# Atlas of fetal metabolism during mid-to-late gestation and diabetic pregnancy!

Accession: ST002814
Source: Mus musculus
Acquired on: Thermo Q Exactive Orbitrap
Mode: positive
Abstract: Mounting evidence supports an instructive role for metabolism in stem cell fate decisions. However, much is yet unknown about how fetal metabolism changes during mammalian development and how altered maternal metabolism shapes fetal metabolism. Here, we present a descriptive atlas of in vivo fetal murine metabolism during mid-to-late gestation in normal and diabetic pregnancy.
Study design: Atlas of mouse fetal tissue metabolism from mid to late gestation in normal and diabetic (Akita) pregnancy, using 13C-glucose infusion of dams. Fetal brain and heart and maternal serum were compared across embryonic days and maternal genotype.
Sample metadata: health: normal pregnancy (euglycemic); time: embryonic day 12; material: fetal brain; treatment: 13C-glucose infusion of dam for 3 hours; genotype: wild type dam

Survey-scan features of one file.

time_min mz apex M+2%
3.97 548.2940 1.7e4 -
3.97 226.1063 1.7e4 -
3.97 148.1327 1.5e4 -
3.97 415.2092 1.5e4 -
3.97 306.1797 1.4e4 -
3.97 225.1336 1.4e4 -
4.03 166.1093 1.5e5 -
4.03 228.2312 1.5e5 -
4.03 166.0949 7.6e4 -
4.03 166.0989 6.9e4 -
4.03 382.1985 6.3e4 -
4.03 227.1379 5.4e4 -
4.03 332.1684 4.5e4 -
4.03 212.1137 4.4e4 -
4.03 212.0734 4.3e4 -
4.03 487.2198 3.6e4 -
4.03 174.0753 3.6e4 -
4.03 212.1080 3.5e4 -
4.03 115.0582 3.0e4 -
4.03 380.1895 3.0e4 -
4.03 248.0629 2.6e4 -
4.03 116.0615 2.4e4 -
4.03 201.1227 2.3e4 -
4.03 472.1790 2.1e4 -
4.03 262.1919 2.0e4 -
4.03 352.1220 2.0e4 -
4.03 330.0582 1.9e4 -
4.03 290.2674 1.4e4 -
4.08 298.1131 1.9e5 -
4.08 239.1014 4.5e4 -
4.08 114.0791 3.3e4 -
4.08 361.1376 2.9e4 -
4.08 324.1272 2.6e4 -
4.08 421.1359 2.1e4 -
4.08 175.1071 1.8e4 -
4.08 320.0950 1.7e4 -
4.08 144.0800 1.7e4 -
4.08 158.1381 1.4e4 -
4.08 302.1582 1.4e4 -
4.08 188.1750 1.3e4 -
4.08 254.1222 1.2e4 -
4.08 208.1172 1.2e4 -
4.08 169.0853 1.0e4 -
4.13 184.1172 1.2e5 -
4.13 150.0756 2.5e4 -
4.13 573.1710 2.4e4 -
4.13 167.0365 2.2e4 -
4.13 122.0809 1.5e4 -
4.13 164.0734 1.4e4 -
4.13 274.2726 1.1e4 -
4.18 158.0806 1.0e5 -
4.18 189.0726 8.3e4 -
4.18 119.0701 6.7e4 -
4.18 252.1238 4.8e4 -
4.18 159.0620 3.9e4 -
4.18 200.1273 3.8e4 -
4.18 258.0799 3.8e4 -
4.18 164.0369 2.7e4 -
4.18 139.0974 2.2e4 -
4.18 247.0914 1.8e4 -
4.18 265.1381 1.6e4 -
4.18 166.0494 1.5e4 -
4.18 384.0659 1.2e4 -
4.24 362.0841 1.5e5 -
4.24 302.1233 8.5e4 -
4.24 101.0598 2.0e4 -
4.24 480.1600 1.9e4 -
4.24 332.1438 1.3e4 -
4.29 212.0859 1.0e5 -
4.29 329.0826 2.5e4 -
4.29 138.0424 2.0e4 -
4.35 212.0836 1.3e5 -
4.35 240.1080 1.1e5 -
4.35 212.0581 9.2e4 -
4.35 148.0961 7.8e4 -
4.35 129.1020 7.2e4 -
4.35 176.0910 6.4e4 -
4.35 132.0800 4.9e4 -
4.35 231.1069 4.1e4 -
4.35 186.0866 4.1e4 -
4.35 268.1741 4.0e4 -
4.35 298.1845 3.4e4 -
4.35 601.3311 3.3e4 -
4.35 212.0520 3.2e4 -
4.35 212.1363 2.9e4 -
4.35 267.1326 2.4e4 -
4.35 110.0713 1.6e4 -
4.35 384.2191 1.3e4 -
4.35 185.0915 1.2e4 -
4.41 132.0607 1.4e5 -
4.41 133.0987 1.3e5 -
4.41 212.1047 1.1e5 -
4.41 85.0278 1.1e5 -
4.41 212.1110 9.3e4 -
4.41 132.0951 8.6e4 -
4.41 198.0865 8.4e4 -
4.41 212.1025 7.7e4 -
4.41 118.0496 6.3e4 -
4.41 144.1201 4.9e4 -
4.41 176.0651 4.8e4 -
